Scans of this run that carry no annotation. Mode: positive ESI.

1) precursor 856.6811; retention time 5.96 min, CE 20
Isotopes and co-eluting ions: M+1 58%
184.0703:100 337.2489:4 337.2665:22 338.2764:10 397.3707:39 398.3704:8 659.5815:6 659.6199:7 660.5819:6 660.6229:5 856.6815:25

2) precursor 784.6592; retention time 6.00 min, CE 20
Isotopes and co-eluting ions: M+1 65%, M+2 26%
109.1030:27 121.0990:21 121.1069:35 123.1196:34 135.1190:29 149.1313:22 151.0740:100 152.0627:62 161.1205:32 175.0762:16 184.0697:71 259.1633:16 645.4827:28 749.6119:18

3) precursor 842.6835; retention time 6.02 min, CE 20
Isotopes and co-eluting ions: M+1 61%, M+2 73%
147.1164:6 161.1314:8 176.1546:5 184.0731:100 213.1592:6 215.1732:6 287.2752:19 383.3633:79 383.3817:49 384.3586:14 384.3791:22 389.2746:7 659.5901:12 747.8288:8

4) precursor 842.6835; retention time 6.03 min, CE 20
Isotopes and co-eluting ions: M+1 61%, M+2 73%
133.1026:5 147.1185:13 161.1363:7 184.0732:99 203.1753:6 217.1901:9 275.2422:6 383.3389:21 383.3657:100 384.3633:23 385.3790:11 389.2770:6 659.6074:18 660.6019:12

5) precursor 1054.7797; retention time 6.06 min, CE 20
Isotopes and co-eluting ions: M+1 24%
259.2102:8 261.2196:26 262.2220:11 333.2369:10 335.2564:100 336.2598:35 337.2697:14 423.2720:12 595.4686:18 596.4760:14 613.4799:35 614.4830:33 1052.7753:25 1054.7825:37

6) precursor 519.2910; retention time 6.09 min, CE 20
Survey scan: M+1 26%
138.1287:7 175.9767:10 176.9604:6 176.9709:2 177.9759:26 177.9904:4 244.0402:6 245.0295:4 245.0438:3 246.0383:21 247.0383:8 314.1044:10 315.2964:4 519.2960:100

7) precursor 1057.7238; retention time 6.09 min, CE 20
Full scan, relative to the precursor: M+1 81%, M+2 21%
261.2182:2 262.2224:2 335.2454:3 352.2428:2 512.0681:9 613.4763:9 616.4862:2 680.6180:2 748.6095:3 779.4896:8 779.5255:5 780.5169:3 935.4803:2 1057.7238:100

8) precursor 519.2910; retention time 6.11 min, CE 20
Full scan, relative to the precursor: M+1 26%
175.9768:7 177.9755:32 178.9763:7 244.0309:7 245.0256:4 245.0378:8 246.0392:54 247.0443:4 313.0826:3 314.0924:2 336.9048:4 517.2920:4 519.2939:100

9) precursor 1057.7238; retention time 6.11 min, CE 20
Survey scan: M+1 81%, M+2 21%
174.1483:3 259.2062:1 267.9687:1 335.2425:2 338.2607:3 574.4585:1 597.5032:2 600.4767:2 614.4949:3 615.5010:2 779.4797:2 779.5215:9 1044.7671:2 1057.7178:100

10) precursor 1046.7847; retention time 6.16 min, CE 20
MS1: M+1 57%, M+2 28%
239.2336:35 239.2443:26 263.2368:13 313.2703:55 335.2553:21 337.2732:31 345.2397:12 415.2668:100 416.2712:33 437.2457:42 573.4765:13 575.5032:14 615.4835:12 1046.7966:38

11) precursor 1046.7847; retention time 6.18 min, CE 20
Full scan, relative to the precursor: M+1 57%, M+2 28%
147.0967:18 239.2336:26 263.2362:22 313.2624:49 313.2802:53 335.2597:24 337.2716:75 415.2650:100 416.2631:22 437.2477:47 439.2644:51 573.4819:18 575.5056:21 1046.7849:71

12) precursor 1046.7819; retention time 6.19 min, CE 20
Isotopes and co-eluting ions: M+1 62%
239.2379:25 269.1801:21 289.2010:45 313.2735:100 314.2832:31 337.2726:60 347.2659:23 415.2661:51 419.2362:26 437.2559:74 438.2569:46 439.2683:36 575.5010:48 1046.7717:68

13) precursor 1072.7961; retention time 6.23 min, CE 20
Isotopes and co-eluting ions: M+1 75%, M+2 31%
263.2373:21 329.2487:23 335.2575:31 337.2738:80 338.2737:39 347.2562:30 385.2529:20 403.2459:25 439.2733:87 440.2724:25 599.5067:30 617.4991:30 617.5255:21 1072.7998:100

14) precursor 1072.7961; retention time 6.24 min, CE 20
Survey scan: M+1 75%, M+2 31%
263.2444:15 309.2239:23 337.2659:23 337.2812:19 339.2994:15 347.2578:22 357.2381:15 403.2444:21 421.2598:25 439.2708:100 440.2711:26 441.2889:16 618.3308:18 1072.7980:35

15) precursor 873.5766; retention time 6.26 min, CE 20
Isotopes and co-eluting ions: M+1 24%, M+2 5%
533.2514:51 534.2554:50 535.2607:11 592.2639:26 593.2727:100 594.2767:90 595.2813:20 871.5674:52 873.5753:88

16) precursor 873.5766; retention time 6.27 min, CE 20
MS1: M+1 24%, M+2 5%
533.2534:52 534.2559:49 535.2596:10 592.2681:29 593.2725:100 594.2765:90 595.2812:23 871.5689:55 873.5751:94

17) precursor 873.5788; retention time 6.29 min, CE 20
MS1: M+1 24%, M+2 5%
533.2544:50 534.2577:51 535.2615:10 592.2677:27 593.2737:100 594.2783:93 595.2805:22 871.5702:54 873.5767:93

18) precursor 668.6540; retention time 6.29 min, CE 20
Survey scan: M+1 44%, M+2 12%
264.2670:18 264.2785:15 282.2798:44 283.2834:9 300.2931:34 318.2981:11 368.3887:13 369.3694:11 632.6498:9 633.6476:8 650.6471:100 651.6448:58 652.6494:12 668.6492:59

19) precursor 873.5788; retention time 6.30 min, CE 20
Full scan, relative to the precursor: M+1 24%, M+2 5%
533.2542:47 534.2563:49 535.2605:11 592.2657:25 593.2730:100 594.2772:87 595.2798:23 871.5693:49 873.5748:86

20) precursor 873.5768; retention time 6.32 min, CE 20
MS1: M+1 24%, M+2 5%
533.2542:50 534.2568:48 535.2607:11 592.2665:29 593.2726:100 594.2769:88 595.2787:24 871.5687:53 873.5761:88

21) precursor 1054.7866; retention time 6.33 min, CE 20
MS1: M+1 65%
159.1122:12 163.1453:26 261.2171:28 335.2590:100 336.2386:10 336.2715:11 337.2762:51 595.4726:12 597.4635:17 613.4855:41 615.4831:26 615.5168:40 616.5153:10 1054.7928:69

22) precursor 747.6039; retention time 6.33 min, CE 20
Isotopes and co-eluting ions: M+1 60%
121.1020:13 147.1226:11 149.1343:19 151.0780:94 163.1446:14 165.1683:36 175.1593:28 177.1667:9 178.0932:9 191.1104:8 205.1204:12 340.3029:12 571.4303:8 747.5961:100

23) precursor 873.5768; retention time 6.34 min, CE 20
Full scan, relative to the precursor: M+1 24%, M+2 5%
533.2531:52 534.2577:48 535.2560:10 592.2661:27 593.2719:100 594.2771:87 595.2809:19 871.5674:53 873.5746:87

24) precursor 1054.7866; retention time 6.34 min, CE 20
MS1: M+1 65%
243.2119:17 261.2172:40 335.2628:100 336.2430:20 336.2707:19 337.2720:88 595.4720:17 597.4907:20 598.5220:14 613.4719:23 615.4869:68 615.5216:21 746.5128:20 1054.7875:81

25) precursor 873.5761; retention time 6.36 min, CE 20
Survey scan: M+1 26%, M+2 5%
533.2533:46 534.2565:47 535.2601:10 592.2673:24 593.2720:100 594.2772:85 595.2796:20 871.5677:50 873.5751:86

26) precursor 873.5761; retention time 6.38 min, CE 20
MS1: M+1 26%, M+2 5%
184.0734:5 533.2536:48 534.2583:44 535.2599:11 592.2648:30 593.2740:100 594.2762:91 595.2813:21 871.5703:52 873.5768:94

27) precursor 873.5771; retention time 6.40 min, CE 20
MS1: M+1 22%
184.0734:24 533.2515:47 534.2579:51 535.2614:12 592.2687:26 593.2728:100 594.2781:88 595.0605:4 595.2742:18 871.5706:54 873.5768:84

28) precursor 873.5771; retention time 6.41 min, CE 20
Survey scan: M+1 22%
184.0622:11 184.0737:41 533.2542:49 534.2578:50 535.2605:12 592.2515:16 592.2810:17 593.2731:100 594.2772:89 595.2786:24 596.2789:5 687.6293:6 871.5698:53 873.5767:88

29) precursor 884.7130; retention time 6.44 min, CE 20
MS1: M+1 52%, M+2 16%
184.0542:5 184.0744:100 263.2437:5 337.2732:35 338.2823:10 425.4005:47 426.3932:8 687.6184:44 688.6065:7 688.6354:5 689.6323:5 884.7081:45

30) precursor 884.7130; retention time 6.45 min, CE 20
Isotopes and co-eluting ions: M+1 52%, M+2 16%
184.0728:100 263.2368:7 337.2654:37 338.2784:8 425.3839:12 425.3996:40 426.3993:8 687.6297:35 688.6313:20 689.6270:4 701.6436:6 884.7146:30

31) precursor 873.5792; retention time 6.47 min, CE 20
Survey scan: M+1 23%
184.0727:43 533.2518:25 534.2545:21 535.2580:6 592.2612:20 593.2737:100 594.2772:96 595.2781:29 596.2715:4 871.5714:18 873.5792:41

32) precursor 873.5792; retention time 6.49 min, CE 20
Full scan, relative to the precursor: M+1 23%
184.0734:32 533.2500:19 533.2740:8 534.2587:20 535.2557:5 592.2645:20 593.2737:100 594.2781:100 595.2880:25 596.2867:5 871.5732:17 873.5767:37

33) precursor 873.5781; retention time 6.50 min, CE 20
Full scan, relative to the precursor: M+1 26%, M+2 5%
184.0747:31 533.2556:22 534.2554:21 592.2643:17 593.2747:97 594.2779:100 595.2807:23 871.5715:19 873.5798:39

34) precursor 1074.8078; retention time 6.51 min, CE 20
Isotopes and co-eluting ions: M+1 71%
245.2038:34 337.2626:44 337.2740:94 338.2761:19 347.2572:21 439.2636:41 441.2665:20 441.2874:47 453.4258:100 453.4445:27 454.4294:31 715.6591:62 716.6638:37 1074.8157:49

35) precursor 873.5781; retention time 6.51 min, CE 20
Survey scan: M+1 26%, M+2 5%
184.0750:26 533.2515:26 534.2593:19 535.2529:4 592.2698:15 593.2729:96 594.2800:100 595.2850:23 871.5710:20 873.5767:36

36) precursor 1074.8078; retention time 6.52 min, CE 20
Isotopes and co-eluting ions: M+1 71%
263.2327:44 337.2687:69 339.2939:70 347.2646:43 359.2544:31 385.2301:23 439.2789:37 441.2810:71 443.3123:29 453.4251:100 454.4273:30 601.5193:27 715.6596:33 716.6709:29

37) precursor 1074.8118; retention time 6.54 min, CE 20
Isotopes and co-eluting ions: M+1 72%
329.2571:14 337.2743:45 339.2913:74 347.2520:43 367.2418:26 375.2475:13 403.2462:16 415.2650:18 421.2578:16 439.2746:100 441.2753:18 441.2889:39 453.4258:15 619.5165:13

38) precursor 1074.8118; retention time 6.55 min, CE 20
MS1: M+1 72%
145.0526:24 263.2428:28 265.2527:31 291.2255:39 337.2688:63 339.2217:83 339.2834:37 403.2466:53 439.2705:84 441.2618:51 441.2893:42 601.5226:24 733.6278:34 1074.8141:100

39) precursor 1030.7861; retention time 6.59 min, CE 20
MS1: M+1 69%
211.1472:22 261.2159:33 262.2242:17 313.2672:50 335.2612:100 336.2659:14 383.2716:14 401.2833:29 521.4290:25 573.4800:28 575.5130:12 595.4815:15 613.4794:14 661.4950:14

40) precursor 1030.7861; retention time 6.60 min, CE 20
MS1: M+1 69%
239.2390:33 261.2101:14 313.2770:24 335.2589:71 336.2461:9 383.2515:55 383.2863:11 401.2894:44 573.4882:16 613.4670:22 613.5047:14 693.5337:12 722.4932:11 1030.7850:100

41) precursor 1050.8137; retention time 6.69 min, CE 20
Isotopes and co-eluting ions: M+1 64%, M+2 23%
237.2318:7 239.2224:9 239.2362:44 240.2529:5 263.2271:7 337.2643:8 337.2796:5 339.2841:7 339.2981:7 397.2640:7 415.2693:100 416.2701:21 601.4948:17 601.5208:8

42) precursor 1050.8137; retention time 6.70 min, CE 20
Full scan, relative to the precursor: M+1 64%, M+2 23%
237.2249:4 239.2358:41 240.2441:6 337.2722:23 339.2951:15 397.2494:6 397.2726:5 415.2665:100 416.2677:30 439.2525:5 441.2838:11 442.2660:5 601.5273:5 1050.8174:31

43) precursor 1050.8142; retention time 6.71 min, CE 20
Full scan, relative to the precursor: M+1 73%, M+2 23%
239.2376:41 240.2390:13 313.2771:5 337.2699:19 338.2561:17 339.2873:18 397.2615:7 415.2662:100 415.4307:5 416.2635:8 416.2804:12 441.2762:15 601.5273:25 751.5645:6

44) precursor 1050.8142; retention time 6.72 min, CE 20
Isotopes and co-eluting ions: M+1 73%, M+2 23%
239.2346:41 240.2387:7 337.2807:17 339.2839:18 350.1979:8 397.2511:15 415.2145:9 415.2686:100 416.2696:22 441.2671:19 441.2856:19 601.5180:12 619.5111:19 1050.8036:22

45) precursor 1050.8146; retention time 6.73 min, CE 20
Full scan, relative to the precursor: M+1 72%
237.2206:9 239.2125:10 239.2366:31 313.2834:11 337.2729:21 339.2889:13 359.2650:9 415.2653:100 416.2777:17 439.2701:14 441.2553:8 441.2824:33 601.5168:17 1050.7999:10

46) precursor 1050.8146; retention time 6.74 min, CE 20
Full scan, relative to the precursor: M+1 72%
239.2359:52 265.2571:7 267.2625:8 313.2731:13 337.2710:26 339.2844:15 415.2675:100 416.2543:10 416.2867:8 441.2906:23 442.2947:9 577.5173:7 601.4954:9 1050.8225:46

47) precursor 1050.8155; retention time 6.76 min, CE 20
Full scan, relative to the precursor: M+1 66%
239.2373:27 313.2760:17 314.2499:9 337.2648:22 339.2985:10 347.2617:17 397.2435:16 415.2698:100 416.2729:14 439.2661:11 441.2855:40 577.5175:10 601.5225:24 602.5355:14

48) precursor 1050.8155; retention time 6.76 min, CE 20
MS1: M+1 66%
133.0895:16 203.1775:46 239.2369:64 337.2729:19 337.2883:32 339.2845:22 415.2699:100 415.2923:23 439.2567:48 441.2846:56 442.2718:22 577.5222:18 619.5314:17 1050.8119:29

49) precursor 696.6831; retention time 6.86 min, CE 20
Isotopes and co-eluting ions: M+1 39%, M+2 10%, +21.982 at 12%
111.1187:22 163.1589:9 252.2584:16 264.2683:44 282.2826:46 300.2917:37 301.3006:10 396.4198:9 447.9995:27 678.6690:100 678.7012:23 679.6511:43 679.6776:57 696.6915:52

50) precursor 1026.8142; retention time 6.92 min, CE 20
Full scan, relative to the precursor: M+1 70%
129.9111:11 159.0118:7 239.2370:58 240.2424:9 313.2583:8 313.2708:7 323.2361:16 339.2877:20 398.2492:6 415.2661:100 416.2735:28 577.5034:10 577.5274:11 1026.8137:11

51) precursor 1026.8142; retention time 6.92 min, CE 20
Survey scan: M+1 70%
239.2381:28 240.2403:4 313.2539:5 313.2701:27 334.2370:6 339.2859:17 397.2488:4 398.2673:4 415.2663:100 416.2654:25 577.4961:9 577.5228:10 577.5522:5

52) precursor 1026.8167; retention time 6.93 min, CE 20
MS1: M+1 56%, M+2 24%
239.2286:30 239.2419:16 240.2430:7 265.2320:8 313.2614:29 313.2785:10 339.2844:23 397.2507:10 397.2657:11 415.2685:100 416.2685:18 577.5275:17 578.5223:8 1026.8311:9

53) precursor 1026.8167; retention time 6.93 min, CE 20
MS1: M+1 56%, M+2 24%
237.2182:5 239.2392:42 240.2401:17 265.2425:7 313.2701:19 339.2899:20 397.2526:10 415.2665:100 415.2828:36 416.2527:7 416.2714:25 416.2893:8 577.5229:6 770.3694:5

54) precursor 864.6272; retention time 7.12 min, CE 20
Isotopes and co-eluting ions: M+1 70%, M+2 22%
121.1068:18 149.1316:7 206.0665:7 232.0450:9 252.0036:9 258.1816:13 264.0685:89 265.0618:22 266.0833:100 267.0923:22 278.0773:17 287.1080:13 304.1047:15 864.6341:65

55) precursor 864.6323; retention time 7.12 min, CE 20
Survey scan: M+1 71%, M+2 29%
149.1302:7 189.1608:11 232.0445:13 264.0663:100 266.0799:81 266.0945:32 267.0852:17 268.0858:6 278.0819:7 314.8495:9 320.1314:10 579.3480:14 832.6444:8 864.6384:29

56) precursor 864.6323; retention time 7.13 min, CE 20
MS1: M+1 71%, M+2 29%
121.0989:8 175.1482:6 204.0533:7 264.0698:100 265.0784:9 266.0558:6 266.0864:94 267.0952:7 268.0869:7 306.1188:6 312.0806:7 320.1213:8 457.2450:8 864.6403:53

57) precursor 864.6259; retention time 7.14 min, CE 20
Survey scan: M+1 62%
109.1017:18 190.1261:24 209.0568:12 232.0440:8 264.0654:70 264.0766:34 265.0684:8 266.0875:100 266.1203:13 267.0886:25 456.2509:8 468.2297:14 611.5255:21 864.6185:30

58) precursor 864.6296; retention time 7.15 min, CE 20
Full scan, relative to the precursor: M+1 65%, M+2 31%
121.1038:9 157.9776:12 232.0401:9 264.0689:100 265.0649:9 266.0755:19 266.0891:82 267.0866:6 302.1512:28 309.2771:7 388.1912:6 661.4495:10 662.4290:7 864.6240:45

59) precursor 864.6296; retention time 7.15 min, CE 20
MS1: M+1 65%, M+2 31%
109.1010:9 123.1141:10 163.1412:11 232.0370:13 264.0713:78 265.0783:26 266.0840:100 319.1367:20 387.1786:16 388.1842:9 458.2748:9 768.5326:10 814.5419:19 832.6345:10

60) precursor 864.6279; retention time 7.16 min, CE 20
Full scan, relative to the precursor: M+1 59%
232.0443:20 245.2141:16 264.0705:100 266.0796:48 266.0948:34 267.0854:21 267.0985:7 320.1269:8 321.2286:8 388.1986:7 510.2673:27 524.2845:7 706.4957:7 864.6373:24

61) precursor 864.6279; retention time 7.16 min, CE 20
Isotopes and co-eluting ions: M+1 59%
109.1026:10 123.1120:8 149.1237:11 204.0466:8 229.1986:10 264.0682:86 266.0872:100 319.1457:9 320.1253:8 328.1624:8 345.1596:9 387.1876:8 574.3561:11 864.6337:26

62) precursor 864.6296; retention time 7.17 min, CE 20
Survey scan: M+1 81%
121.0976:13 234.0554:15 264.0690:100 265.0627:13 266.0823:88 266.0940:35 267.1041:34 268.0819:13 278.0812:9 314.1513:13 320.1190:12 388.1779:13 409.2584:9 608.4108:10

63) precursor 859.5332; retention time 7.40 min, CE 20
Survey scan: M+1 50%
244.8304:1 246.0387:2 384.8194:1 520.1817:1 575.7104:2 708.4880:2 709.4772:1 710.5017:1 711.4541:2 720.4184:1 816.7235:1 857.4940:3 857.5314:4 859.5331:100

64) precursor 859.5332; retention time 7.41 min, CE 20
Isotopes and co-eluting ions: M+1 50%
175.9736:1 274.1765:1 315.0909:1 325.1069:6 381.0777:2 382.1056:1 491.2521:2 585.1989:2 709.4406:1 709.4883:4 710.4781:1 742.5621:2 857.5202:7 859.5370:100

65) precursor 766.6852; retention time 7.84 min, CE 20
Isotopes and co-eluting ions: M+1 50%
151.0741:34 211.2128:15 493.4195:22 494.4378:23 495.4212:34 495.4473:84 507.4519:53 508.4396:17 509.4565:34 521.4604:93 521.5173:30 522.4671:54 523.4642:83 549.5027:100

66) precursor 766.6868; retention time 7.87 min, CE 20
109.1026:17 123.1207:29 197.1460:43 290.6812:16 433.3593:32 495.4328:35 495.4522:39 496.4532:56 521.4593:100 521.5128:26 523.4601:44 523.4872:20 524.4749:18 549.4841:20

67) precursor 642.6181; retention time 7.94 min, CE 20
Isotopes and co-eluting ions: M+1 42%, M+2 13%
107.0830:17 109.0997:100 111.1200:66 126.1374:26 137.1352:44 142.0384:19 151.1509:43 151.1574:18 157.1162:25 266.1888:18 296.2598:48 323.2032:20 347.3537:26 348.3504:54

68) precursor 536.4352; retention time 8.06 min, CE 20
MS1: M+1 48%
105.0750:53 107.0868:74 109.1069:58 119.0886:100 121.1039:79 133.1062:75 137.1339:54 145.1017:69 148.1202:56 159.1149:67 177.1643:60 197.1275:60 201.1638:67 444.3849:81

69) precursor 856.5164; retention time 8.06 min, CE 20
244.0328:3 244.0452:3 246.0377:3 310.0067:3 312.0141:2 320.1431:2 559.4641:2 562.4717:4 623.9760:2 637.6005:1 757.4385:2 840.7738:2 841.0656:1 856.5247:100

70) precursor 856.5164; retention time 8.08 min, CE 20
244.0390:5 244.0589:1 246.0238:1 246.0380:3 312.0174:3 312.0914:1 312.1062:1 314.1071:2 391.8985:1 493.4349:2 559.4899:1 771.5853:2 838.5402:1 856.5208:100

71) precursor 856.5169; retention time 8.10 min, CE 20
176.1814:4 244.0390:10 246.0359:5 310.0087:1 310.0222:1 312.0958:3 314.0918:1 334.1087:1 380.0693:1 380.1641:2 578.5990:1 582.2444:3 841.9858:3 856.5267:100

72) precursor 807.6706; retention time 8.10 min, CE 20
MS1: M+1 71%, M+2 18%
135.1214:18 219.2107:15 237.2215:19 285.2383:72 507.4468:16 509.4775:20 535.4669:100 536.4705:22 537.4735:43 537.7111:24 547.4637:31 548.4672:20 549.5034:39 576.4879:19

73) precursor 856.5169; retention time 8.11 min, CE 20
244.0419:6 246.0390:10 255.0407:2 310.0114:2 310.0261:3 311.0765:4 312.0983:2 314.1033:2 367.1247:1 677.1914:1 690.6324:2 769.4421:9 841.9813:3 856.5251:100

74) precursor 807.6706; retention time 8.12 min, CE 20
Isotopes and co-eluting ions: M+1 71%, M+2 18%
177.1191:24 231.0143:61 237.2108:39 507.4364:57 521.4597:59 535.4550:48 535.4796:100 536.4734:80 536.5036:22 537.4686:30 549.4903:37 561.4750:23 561.4967:24 563.4678:33

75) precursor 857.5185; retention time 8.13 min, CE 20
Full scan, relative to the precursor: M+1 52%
111.1173:2 165.1569:1 244.0345:3 246.0355:2 246.0468:1 310.0078:1 312.0143:1 312.0914:1 314.1064:1 380.0885:1 517.2369:1 855.4861:4 855.5234:8 857.5146:100

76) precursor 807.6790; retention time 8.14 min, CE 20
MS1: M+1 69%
121.1061:23 135.1145:24 219.2157:15 521.4530:14 533.4568:12 535.3990:11 535.4753:100 536.4652:16 536.4856:19 537.4877:12 547.4627:26 549.5034:11 550.4567:21 563.4938:13

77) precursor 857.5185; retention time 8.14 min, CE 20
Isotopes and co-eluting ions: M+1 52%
135.1137:2 203.1074:1 245.0471:1 246.0347:2 246.0491:3 312.0019:1 312.0213:1 312.1079:1 314.1055:2 378.0762:1 743.1346:1 855.5105:9 855.5565:2 857.5131:100

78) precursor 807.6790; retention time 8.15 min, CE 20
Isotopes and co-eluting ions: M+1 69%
135.1202:20 299.2562:33 303.2508:32 493.4202:16 521.4435:14 522.4621:15 533.4380:23 535.4355:20 535.4693:100 536.4824:30 547.4648:34 549.4721:27 550.5125:16 773.7313:25

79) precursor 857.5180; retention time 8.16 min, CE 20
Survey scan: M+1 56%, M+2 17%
175.9781:1 244.0343:3 246.0383:1 257.0404:1 257.8468:1 310.0061:1 312.0168:1 312.0308:1 314.0986:3 556.2838:1 635.8520:1 841.1497:1 855.5192:7 857.5162:100

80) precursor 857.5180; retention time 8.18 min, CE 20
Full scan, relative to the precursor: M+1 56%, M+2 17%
244.0426:1 246.0427:1 249.1514:6 310.0241:1 312.0943:3 317.2719:1 380.0768:2 382.1662:2 446.1244:1 448.1446:2 668.3048:1 855.5134:11 855.5590:3 857.5137:100

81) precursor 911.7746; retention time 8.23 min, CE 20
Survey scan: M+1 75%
123.1203:59 135.0050:47 184.0737:100 188.1579:37 268.0135:67 595.4893:39 601.5242:41 615.5395:41 770.6941:39 773.8848:51 875.5092:37 876.8026:43

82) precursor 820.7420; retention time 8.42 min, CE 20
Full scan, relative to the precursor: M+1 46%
219.2135:17 237.2227:9 313.2698:12 425.3731:7 521.4539:7 521.4744:11 523.4723:9 524.4766:9 547.4716:46 549.4849:100 550.4922:20 575.5073:14 758.5547:9 808.7516:8

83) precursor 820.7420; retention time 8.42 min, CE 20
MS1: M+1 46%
123.1189:9 237.2057:29 313.2752:7 521.4660:15 523.4722:14 524.4707:7 547.4637:31 548.4589:10 549.4907:100 550.4949:30 551.5126:10 575.5011:12 577.5118:10 820.7442:11

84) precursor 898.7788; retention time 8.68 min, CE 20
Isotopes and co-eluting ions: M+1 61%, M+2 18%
123.1128:19 597.4559:21 597.4890:100 598.4921:30 599.4957:16 601.5128:72 602.5016:18 602.5261:32 602.7502:16 603.5319:86 604.5152:13 604.5504:20 881.7829:30 898.7692:71

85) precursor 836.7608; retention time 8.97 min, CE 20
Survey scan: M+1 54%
537.4834:100 538.5040:19 550.4741:19 552.4937:39 563.5010:68 563.5244:26 564.4828:29 564.5127:45 565.5078:31 565.5318:47 577.5223:63 578.5386:20 591.5463:33 836.7697:29

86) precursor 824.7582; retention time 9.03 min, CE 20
142.1338:20 147.1002:7 225.2077:5 239.2466:5 523.4650:5 537.4979:31 538.5062:7 551.4999:100 552.4916:42 553.5013:16 565.5220:7 566.5258:9 579.5272:5 580.5569:19

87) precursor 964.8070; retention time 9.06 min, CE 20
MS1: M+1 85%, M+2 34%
109.1028:29 135.1187:24 142.1240:17 147.1153:19 149.1336:29 151.0545:17 151.0771:100 159.1227:21 203.0856:34 203.1811:24 213.1130:18 243.2126:17 370.3235:20 747.6060:29

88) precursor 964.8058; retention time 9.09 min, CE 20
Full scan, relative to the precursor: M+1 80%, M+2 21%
109.1001:33 121.0987:18 123.1188:21 135.1145:26 135.1209:21 149.1337:59 151.0757:100 189.1573:51 203.1765:30 203.1855:18 747.5783:18 747.6153:22 748.5959:20 951.8217:17

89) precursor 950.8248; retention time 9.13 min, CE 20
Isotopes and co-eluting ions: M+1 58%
135.0867:58 153.0885:100 153.0960:79 163.1423:48 163.1507:43 171.1222:87 177.1691:88 181.1620:68 217.1963:45 259.2402:37 333.2515:64 359.2679:35 401.3071:49 493.7282:43

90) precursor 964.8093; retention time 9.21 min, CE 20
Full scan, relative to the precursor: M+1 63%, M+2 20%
121.1031:25 135.1180:15 137.1420:13 149.1366:31 151.0744:78 151.0851:12 161.1396:100 177.1715:12 191.1060:50 203.1842:23 229.1269:17 231.1422:20 283.2389:12 298.2560:19

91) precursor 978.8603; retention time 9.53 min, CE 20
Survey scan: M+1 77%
109.1048:22 123.1258:17 131.8884:16 135.0839:43 149.1353:25 153.0896:100 153.0969:42 163.1517:19 189.1604:16 191.1822:25 209.1930:25 283.1988:69 361.2721:34 362.2804:17

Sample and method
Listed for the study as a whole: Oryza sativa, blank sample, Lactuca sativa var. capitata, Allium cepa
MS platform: Waters Xevo G2 Q-Tof
Sample: growth med: soil (promix and vermiculite); organism: Zea mays subsp. Mays; tissue: leaf, stem; cultivar: Superior corn
Dataset: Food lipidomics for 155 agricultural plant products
